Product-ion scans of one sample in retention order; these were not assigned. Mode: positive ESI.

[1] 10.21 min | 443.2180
121.0605 (27), 121.0997 (13), 123.0397 (100), 124.0450 (13), 137.0542 (33), 163.0746 (20), 165.0494 (24), 165.0865 (15), 177.0869 (26), 179.1030 (25), 181.0807 (52), 183.0600 (33), 193.0799 (25), 195.0962 (34), 197.0746 (33), 209.0746 (21), 211.0917 (15), 223.0913 (25), 235.1247 (15), 237.1056 (45), 237.1415 (26), 239.1229 (11), 249.1065 (11), 251.0844 (12), 251.1221 (25), 253.0986 (20), 253.1401 (17), 255.1161 (37), 256.1178 (12), 271.1093 (12), 295.1469 (17), 311.1399 (16), 313.1579 (12), 441.1991 (19), 441.2376 (18), 443.2184 (26)

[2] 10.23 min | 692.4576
117.0887 (2), 123.0404 (3), 123.0802 (1), 137.0543 (2), 175.1304 (1), 179.0645 (1), 181.0821 (2), 193.0817 (1), 195.0976 (2), 197.0758 (2), 209.0760 (1), 221.1128 (1), 223.0909 (1), 237.1073 (2), 255.1162 (3), 267.1187 (1), 271.1122 (1), 313.1576 (1), 329.1529 (3), 367.1707 (1), 385.1768 (2), 387.1886 (1), 403.1915 (1), 409.2602 (1), 438.2791 (1), 446.2819 (1), 447.2840 (2), 467.2980 (1), 505.3268 (1), 563.3681 (1), 679.4571 (1), 689.4678 (1), 689.5532 (1), 690.5675 (1), 692.4564 (100)

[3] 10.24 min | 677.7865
99.0797 (2), 108.0855 (2), 117.0885 (4), 123.0401 (7), 123.0798 (2), 137.0562 (4), 153.0508 (2), 165.0883 (2), 175.1315 (3), 181.0813 (2), 193.0806 (2), 195.0976 (2), 197.0748 (4), 209.0759 (4), 211.0921 (2), 233.1704 (2), 237.1055 (2), 255.1185 (5), 313.1592 (2), 329.1531 (5), 345.1508 (2), 347.1795 (2), 369.1812 (2), 380.2402 (2), 387.1931 (2), 389.2450 (4), 419.2570 (3), 453.2882 (2), 505.3320 (2), 674.5468 (2), 674.9277 (5), 675.1823 (6), 675.4330 (8), 675.6818 (5), 675.9343 (2), 677.7815 (100)

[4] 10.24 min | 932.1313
99.0804 (1), 115.0736 (1), 117.0904 (1), 123.0404 (1), 137.0574 (1), 157.1196 (1), 175.1307 (1), 186.1215 (1), 195.0982 (1), 197.0751 (1), 233.1723 (1), 313.1941 (1), 389.2493 (1), 447.2845 (2), 505.3252 (1), 563.3674 (2), 621.4109 (3), 622.4095 (1), 679.4481 (2), 680.4514 (1), 737.4937 (2), 795.5328 (2), 796.5292 (1), 853.5685 (1), 854.5773 (1), 877.5762 (1), 877.9028 (1), 929.6165 (2), 929.9471 (2), 930.2863 (2), 930.6244 (2), 932.1312 (100)

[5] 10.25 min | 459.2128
97.0638 (16), 121.0627 (19), 123.0402 (100), 123.0798 (17), 137.0562 (49), 137.0936 (12), 138.0625 (13), 139.0718 (17), 165.0509 (27), 165.0882 (12), 179.0661 (40), 179.1024 (12), 181.0828 (49), 183.0593 (30), 193.0806 (40), 195.0963 (26), 197.0757 (43), 209.0758 (22), 221.1107 (16), 235.1288 (17), 237.1079 (23), 237.1434 (12), 251.1256 (12), 253.1027 (21), 253.1382 (11), 255.1189 (64), 267.1160 (16), 269.1290 (33), 311.1393 (19), 325.1566 (23), 329.1556 (27), 403.2758 (13), 403.3162 (11), 457.2306 (24), 457.3391 (25), 459.2149 (20)

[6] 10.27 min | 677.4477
117.0906 (1), 123.0404 (3), 137.0568 (3), 175.1307 (1), 181.0813 (2), 183.0604 (1), 197.0768 (3), 209.0768 (1), 211.0911 (3), 223.0893 (2), 237.1051 (2), 253.1024 (2), 255.1165 (2), 271.1139 (1), 329.1521 (3), 341.1499 (1), 357.1479 (2), 369.1835 (1), 385.1756 (1), 387.1904 (1), 389.2444 (2), 409.2613 (2), 419.2547 (1), 438.2845 (2), 447.2859 (2), 453.2843 (2), 482.3040 (1), 505.3231 (2), 563.3704 (2), 621.4043 (1), 651.4185 (1), 674.9275 (2), 675.1798 (3), 675.4257 (2), 675.4867 (1), 677.4464 (100)

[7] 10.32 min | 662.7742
99.0784 (2), 109.1016 (2), 115.0730 (2), 117.0905 (3), 123.0396 (7), 137.0559 (3), 153.0499 (2), 179.1101 (3), 181.0808 (5), 193.0812 (2), 195.0987 (4), 197.0760 (5), 209.0744 (3), 211.0902 (3), 223.0918 (2), 237.1054 (3), 253.1378 (2), 255.1180 (4), 295.1516 (2), 329.1522 (4), 330.1562 (2), 341.1568 (3), 357.1449 (2), 403.1927 (2), 433.2729 (2), 447.2867 (3), 491.3061 (2), 495.2664 (2), 505.3277 (2), 563.3726 (2), 607.3939 (2), 621.4100 (2), 659.4401 (3), 659.5076 (2), 659.5425 (2), 662.7717 (100)

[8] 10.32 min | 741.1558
87.0430 (1), 117.0902 (2), 123.0411 (3), 123.0784 (1), 133.0839 (1), 137.0569 (1), 157.1201 (1), 175.1317 (1), 177.1096 (1), 181.0810 (1), 183.0628 (1), 193.0806 (2), 195.0973 (1), 197.0752 (2), 209.0776 (1), 211.0891 (1), 223.0928 (1), 237.1051 (1), 251.1234 (1), 253.1005 (1), 255.1163 (1), 267.1164 (1), 283.1156 (1), 325.1593 (1), 329.1528 (2), 341.1508 (1), 385.1751 (1), 403.1892 (1), 403.2401 (1), 447.2868 (1), 489.3080 (1), 505.3280 (1), 737.4856 (1), 739.3661 (1), 739.4809 (1), 741.1536 (100)

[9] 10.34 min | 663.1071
117.0896 (1), 123.0413 (4), 137.0552 (3), 175.1288 (1), 181.0820 (2), 195.0986 (2), 197.0769 (3), 207.0978 (1), 211.0901 (1), 223.0911 (1), 237.1072 (2), 251.1255 (1), 255.1174 (2), 265.1006 (1), 271.1151 (1), 295.1469 (1), 307.1465 (1), 329.1527 (2), 341.1501 (2), 345.1496 (1), 357.1465 (1), 373.2330 (2), 385.1785 (1), 389.2481 (2), 409.2600 (2), 431.2726 (1), 433.2734 (1), 447.2902 (2), 460.2949 (1), 505.3296 (1), 563.3691 (1), 607.3912 (1), 661.3124 (1), 661.4528 (2), 661.4879 (2), 663.1061 (100)

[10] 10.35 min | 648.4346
117.0885 (3), 123.0398 (6), 137.0546 (3), 175.1297 (2), 179.0655 (1), 181.0819 (4), 193.0812 (1), 195.0935 (2), 197.0762 (3), 209.0751 (3), 223.0935 (2), 235.1275 (2), 237.1064 (3), 253.1022 (2), 255.1169 (2), 271.1137 (1), 311.1422 (1), 313.1937 (2), 325.1602 (2), 329.1526 (7), 330.1547 (1), 341.1494 (2), 345.1447 (1), 389.2477 (3), 447.2912 (3), 467.3004 (2), 467.8063 (2), 496.3224 (2), 505.3248 (2), 506.3279 (1), 563.3707 (2), 585.5176 (2), 621.4095 (2), 645.5320 (4), 646.5303 (2), 648.4306 (100)

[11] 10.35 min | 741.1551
89.0601 (1), 123.0408 (3), 133.0836 (2), 137.0552 (2), 175.1295 (1), 177.1112 (1), 181.0829 (2), 193.0818 (1), 195.0973 (2), 197.0763 (2), 207.0987 (1), 209.0754 (1), 223.0928 (1), 237.1066 (2), 251.1223 (2), 255.1181 (2), 267.1169 (1), 271.1120 (1), 295.1486 (1), 311.1411 (1), 329.1553 (2), 341.1540 (1), 381.1817 (1), 383.1982 (1), 389.2476 (1), 403.1935 (1), 403.2352 (1), 409.2604 (1), 461.2833 (1), 519.3192 (1), 621.4073 (1), 737.4924 (2), 738.4887 (1), 739.3818 (1), 739.4858 (2), 741.1534 (100)

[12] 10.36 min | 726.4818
117.0902 (2), 123.0405 (3), 133.0848 (1), 137.0564 (3), 157.1186 (1), 175.1308 (2), 181.0812 (3), 193.0821 (1), 195.0979 (1), 197.0755 (2), 211.0901 (1), 235.1270 (1), 237.1083 (2), 253.1025 (1), 255.1158 (2), 267.1194 (1), 271.1107 (1), 279.1534 (1), 293.1343 (1), 307.1487 (1), 311.1412 (1), 329.1526 (2), 341.1527 (1), 367.1673 (1), 369.1811 (1), 431.2746 (1), 447.2885 (1), 468.2892 (1), 497.3108 (1), 505.3284 (1), 685.4238 (1), 723.4595 (1), 726.4782 (100)

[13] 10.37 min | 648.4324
117.0904 (2), 123.0409 (4), 137.0557 (2), 175.1304 (2), 181.0806 (3), 183.0605 (1), 195.0975 (1), 197.0767 (2), 209.0761 (2), 211.0910 (1), 223.0924 (1), 233.1698 (1), 237.1077 (1), 255.1168 (2), 283.1121 (1), 313.1944 (1), 329.1528 (3), 330.1549 (1), 331.2067 (1), 371.2405 (1), 380.2433 (1), 389.2471 (3), 409.2585 (2), 409.7632 (1), 438.2864 (2), 447.2869 (2), 467.3039 (2), 496.3217 (1), 505.3286 (2), 563.3701 (2), 621.4105 (2), 645.3334 (1), 645.4433 (1), 645.5351 (2), 646.5400 (1), 648.4312 (100)

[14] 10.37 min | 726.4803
117.0899 (1), 123.0407 (4), 133.0860 (1), 137.0551 (2), 157.1213 (1), 179.0642 (1), 181.0822 (2), 193.0798 (1), 195.0982 (2), 197.0777 (2), 209.0766 (2), 211.0922 (2), 221.1120 (1), 237.1065 (1), 253.1007 (1), 255.1175 (2), 267.1152 (1), 329.1536 (2), 341.1570 (1), 369.1811 (1), 380.2387 (1), 385.1773 (1), 387.1929 (1), 389.2450 (1), 397.1772 (1), 409.2643 (1), 410.2520 (1), 425.2061 (1), 468.2907 (1), 505.3307 (1), 685.4252 (2), 723.3775 (1), 726.4786 (100)

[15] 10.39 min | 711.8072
117.0902 (2), 123.0413 (5), 137.0557 (3), 165.0487 (1), 175.1304 (2), 177.0863 (1), 179.0652 (2), 181.0819 (3), 193.0822 (2), 195.0975 (2), 197.0758 (4), 209.0757 (3), 211.0917 (2), 221.1122 (2), 235.1266 (2), 237.1061 (2), 253.1028 (2), 255.1207 (3), 267.1165 (2), 283.1135 (2), 295.1489 (2), 323.1415 (2), 329.1525 (3), 337.1593 (1), 351.1731 (2), 369.1853 (2), 387.1937 (2), 389.2435 (2), 403.1836 (2), 405.2366 (2), 409.2567 (2), 438.2805 (2), 447.2868 (2), 621.4061 (1), 709.4669 (1), 711.8045 (100)

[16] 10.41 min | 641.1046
117.0904 (49), 123.0406 (63), 137.0562 (38), 175.1309 (33), 181.0822 (50), 193.0825 (38), 195.0987 (27), 197.0762 (32), 209.0755 (37), 211.0909 (26), 237.1075 (30), 255.1183 (24), 313.1923 (25), 323.1415 (26), 325.1583 (28), 329.1565 (36), 331.2051 (25), 351.2149 (26), 380.2398 (65), 380.7406 (25), 389.2452 (71), 409.2619 (81), 409.7584 (27), 438.2823 (52), 438.7849 (33), 447.2882 (100), 467.3030 (58), 467.8056 (43), 496.3207 (42), 496.8275 (36), 505.3257 (55), 525.3468 (30), 525.8432 (25), 563.3661 (28), 621.4089 (39), 639.5102 (74)

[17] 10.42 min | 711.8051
99.0796 (1), 115.0741 (2), 117.0902 (1), 123.0409 (4), 137.0570 (2), 157.1226 (1), 175.1317 (1), 181.0810 (2), 183.0628 (1), 193.0819 (1), 195.0976 (2), 197.0763 (4), 209.0761 (2), 223.0921 (2), 233.1712 (1), 237.1109 (2), 253.1019 (2), 255.1169 (2), 267.1181 (1), 269.1335 (1), 271.1130 (1), 295.1479 (2), 329.1566 (3), 341.1570 (1), 351.1729 (2), 369.1868 (1), 381.1850 (2), 385.1803 (1), 397.1808 (2), 403.1909 (1), 409.2133 (1), 417.2564 (1), 447.2873 (2), 563.3747 (1), 621.4131 (1), 711.8045 (100)

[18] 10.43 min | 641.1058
117.0909 (34), 123.0412 (75), 137.0548 (45), 175.1305 (27), 181.0819 (36), 193.0825 (24), 195.0965 (38), 197.0780 (54), 209.0763 (37), 211.0935 (32), 223.0930 (27), 237.1095 (41), 267.1162 (27), 313.1964 (23), 329.1540 (37), 331.2092 (25), 351.2205 (29), 380.2426 (31), 380.7433 (23), 389.2465 (70), 409.2629 (73), 409.7638 (40), 410.2632 (23), 438.2805 (100), 438.7814 (39), 439.2831 (27), 447.2847 (87), 467.3053 (54), 467.8036 (31), 496.3227 (59), 505.3277 (57), 525.3469 (41), 525.8448 (23), 585.5117 (23), 621.4120 (33), 639.5181 (53)

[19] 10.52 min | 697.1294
123.0404 (5), 137.0555 (2), 165.0873 (1), 177.0869 (1), 181.0820 (3), 191.0675 (2), 193.0825 (3), 195.0977 (2), 197.0778 (2), 209.0769 (5), 211.0903 (2), 221.1124 (2), 235.1276 (1), 237.1079 (3), 251.1230 (2), 253.1036 (2), 255.1162 (3), 267.1169 (2), 285.1333 (1), 293.1339 (1), 295.1462 (2), 297.1265 (1), 313.1559 (1), 323.1452 (2), 325.1584 (2), 329.1537 (2), 339.1378 (1), 341.1513 (1), 351.1739 (2), 367.1685 (2), 369.1850 (2), 381.1829 (2), 393.1840 (1), 397.1830 (2), 695.3334 (2), 697.1299 (100)

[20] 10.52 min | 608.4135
109.0991 (14), 123.0401 (68), 137.0563 (50), 163.0714 (16), 177.0878 (23), 179.0686 (14), 179.1026 (19), 181.0832 (33), 183.0598 (14), 193.0796 (30), 195.0978 (29), 197.0761 (35), 209.0754 (24), 211.0894 (28), 221.1109 (15), 223.0946 (20), 237.1086 (30), 253.1025 (15), 255.1168 (28), 265.1006 (16), 265.1365 (14), 267.1177 (28), 269.1350 (21), 271.1106 (28), 293.1376 (19), 295.1471 (14), 309.1291 (14), 309.1626 (14), 323.1477 (22), 325.1593 (16), 329.1511 (24), 337.1570 (17), 339.1379 (14), 365.1894 (14), 605.4172 (14), 608.4111 (100)

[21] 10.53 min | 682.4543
117.0895 (2), 123.0405 (5), 137.0568 (3), 179.0645 (1), 181.0810 (3), 183.0612 (2), 193.0815 (1), 195.0969 (2), 197.0774 (3), 207.0991 (1), 209.0755 (2), 211.0909 (3), 235.1264 (1), 237.1082 (1), 251.1230 (2), 253.1016 (2), 255.1179 (3), 267.1164 (1), 311.1407 (2), 323.1399 (2), 325.1585 (2), 329.1532 (2), 351.1719 (1), 369.1879 (1), 375.2338 (1), 381.1838 (1), 409.2607 (2), 431.2731 (1), 433.2722 (2), 438.2828 (2), 447.2868 (3), 489.3142 (1), 505.3287 (2), 679.4415 (2), 680.9509 (2), 682.4541 (100)

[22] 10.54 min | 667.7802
117.0901 (2), 123.0409 (5), 137.0556 (2), 165.0519 (1), 175.1302 (1), 181.0809 (3), 193.0810 (2), 195.0960 (2), 197.0759 (2), 209.0768 (2), 211.0931 (2), 223.0912 (1), 237.1083 (2), 255.1186 (2), 277.1381 (1), 295.1465 (2), 311.1428 (2), 323.1426 (1), 325.1584 (1), 329.1516 (3), 367.1675 (1), 371.2362 (1), 389.2444 (2), 409.2591 (3), 438.2845 (2), 447.2868 (2), 467.3028 (1), 505.3274 (1), 525.3459 (1), 563.3721 (1), 665.5253 (13), 667.7791 (100)

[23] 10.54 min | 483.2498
121.0619 (33), 123.0406 (100), 137.0567 (38), 165.0528 (17), 177.0872 (37), 179.0682 (17), 179.1031 (32), 181.0812 (75), 183.0602 (24), 193.0822 (36), 195.0962 (39), 197.0750 (38), 207.1003 (15), 209.0778 (50), 221.1116 (33), 223.0925 (38), 233.1127 (23), 235.1299 (37), 237.1085 (51), 251.1227 (25), 253.1051 (17), 253.1363 (16), 255.1186 (24), 263.1216 (15), 267.1181 (23), 277.1375 (18), 279.1196 (19), 291.1552 (22), 293.1340 (18), 293.1694 (25), 295.1505 (34), 349.1974 (15), 351.1709 (27), 407.1994 (15), 481.2398 (32), 483.2532 (29)

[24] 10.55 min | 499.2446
121.0627 (18), 123.0409 (100), 137.0561 (39), 138.0622 (14), 139.0721 (15), 163.0715 (18), 164.0805 (20), 177.0867 (27), 179.0674 (36), 179.1016 (24), 181.0809 (65), 183.0612 (18), 193.0844 (33), 195.0973 (35), 197.0761 (37), 209.0783 (29), 211.0945 (19), 221.1114 (22), 223.0909 (36), 235.1292 (35), 237.1055 (48), 251.0882 (22), 251.1223 (30), 253.1010 (23), 253.1364 (20), 255.1174 (49), 256.1228 (17), 267.1154 (25), 279.1178 (14), 293.1328 (21), 295.1481 (30), 309.1648 (26), 367.1654 (15), 497.2246 (25), 497.2718 (32), 499.2429 (38)

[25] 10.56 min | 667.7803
117.0915 (2), 123.0407 (3), 137.0567 (1), 175.1309 (1), 181.0803 (1), 223.0908 (1), 237.1061 (1), 255.1172 (1), 295.1465 (1), 329.1560 (1), 331.2054 (1), 341.1556 (1), 380.2405 (2), 389.2460 (2), 409.2618 (2), 438.2816 (2), 438.7826 (1), 447.2867 (2), 467.3036 (1), 467.8022 (1), 496.3238 (2), 496.8224 (1), 505.3252 (2), 525.3428 (1), 554.3624 (1), 563.3721 (1), 621.4072 (1), 665.3370 (1), 665.5256 (19), 667.7792 (100)

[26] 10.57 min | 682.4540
117.0906 (2), 123.0408 (5), 137.0574 (3), 177.0891 (1), 179.1078 (1), 181.0814 (2), 193.0813 (2), 195.0966 (2), 197.0765 (2), 209.0767 (2), 235.1282 (1), 237.1058 (2), 255.1203 (3), 267.1167 (1), 293.1288 (1), 313.1562 (1), 325.1579 (2), 329.1538 (2), 337.1554 (1), 351.2152 (1), 365.1870 (1), 367.1667 (1), 369.1823 (2), 385.1780 (1), 409.2576 (2), 433.2743 (1), 438.2790 (1), 447.2917 (1), 505.3269 (2), 665.4292 (1), 679.3236 (2), 679.4471 (2), 680.4571 (2), 680.9526 (3), 682.4545 (100)

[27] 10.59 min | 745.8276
117.0890 (1), 123.0406 (3), 137.0556 (2), 181.0818 (1), 193.0817 (1), 195.0974 (1), 197.0780 (2), 209.0756 (2), 211.0930 (1), 221.1125 (1), 223.0926 (1), 237.1077 (2), 253.1032 (1), 255.1158 (1), 267.1169 (1), 311.1438 (1), 329.1527 (2), 380.7414 (1), 385.1768 (1), 387.1964 (1), 391.2217 (1), 403.1879 (1), 410.2564 (1), 438.7827 (1), 439.2743 (1), 443.2231 (1), 447.2900 (1), 467.3045 (1), 468.2956 (1), 497.3116 (1), 526.3356 (1), 563.3665 (1), 737.4949 (1), 743.3666 (1), 743.6070 (3), 745.8267 (100)

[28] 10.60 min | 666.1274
117.0891 (68), 123.0394 (82), 137.0571 (51), 175.1328 (40), 181.0814 (45), 186.1221 (53), 195.0977 (44), 197.0762 (52), 237.1072 (42), 255.1186 (54), 313.1961 (48), 329.1526 (46), 341.1544 (45), 351.2191 (46), 380.2415 (73), 389.2452 (88), 409.2593 (90), 409.7653 (46), 438.2842 (100), 447.2859 (81), 467.3032 (82), 467.8042 (43), 496.3231 (78), 505.3285 (90), 554.3621 (51), 563.3744 (78), 621.4156 (77), 622.4183 (43)

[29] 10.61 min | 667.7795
117.0900 (1), 123.0406 (1), 137.0564 (1), 193.0821 (1), 195.0970 (1), 197.0764 (1), 209.0762 (1), 237.1062 (1), 255.1185 (1), 329.1549 (1), 331.2067 (1), 351.2185 (1), 380.2422 (1), 389.2468 (2), 409.2614 (1), 438.2823 (2), 438.7847 (1), 447.2873 (2), 467.3027 (2), 467.8057 (1), 496.3242 (1), 496.8266 (1), 505.3288 (1), 525.3459 (1), 554.3639 (1), 563.3690 (1), 564.3759 (1), 621.4118 (1), 665.5260 (1), 667.7800 (100)

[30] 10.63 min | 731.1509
115.0749 (1), 123.0408 (3), 137.0547 (1), 175.1312 (1), 181.0824 (2), 195.0953 (1), 197.0773 (2), 209.0756 (1), 211.0947 (1), 223.0915 (1), 237.1076 (1), 251.1225 (1), 255.1189 (2), 311.1451 (1), 329.1533 (2), 369.1846 (1), 385.1812 (1), 387.1967 (1), 399.1938 (1), 409.2603 (1), 417.2583 (1), 438.2802 (1), 447.2859 (1), 475.2975 (1), 504.3235 (1), 505.3290 (1), 727.6081 (1), 727.6462 (1), 728.4855 (2), 728.6091 (1), 728.7269 (4), 728.9774 (3), 729.2255 (1), 729.4874 (2), 729.5936 (2), 731.1523 (100)

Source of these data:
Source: Mus musculus
MS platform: maXis
Preparation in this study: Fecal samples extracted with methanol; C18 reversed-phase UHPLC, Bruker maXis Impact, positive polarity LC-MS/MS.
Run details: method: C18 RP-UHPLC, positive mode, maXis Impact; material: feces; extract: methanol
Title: SEED Mouse Fecal
Tags: mouse, fecal, SEED
Accession: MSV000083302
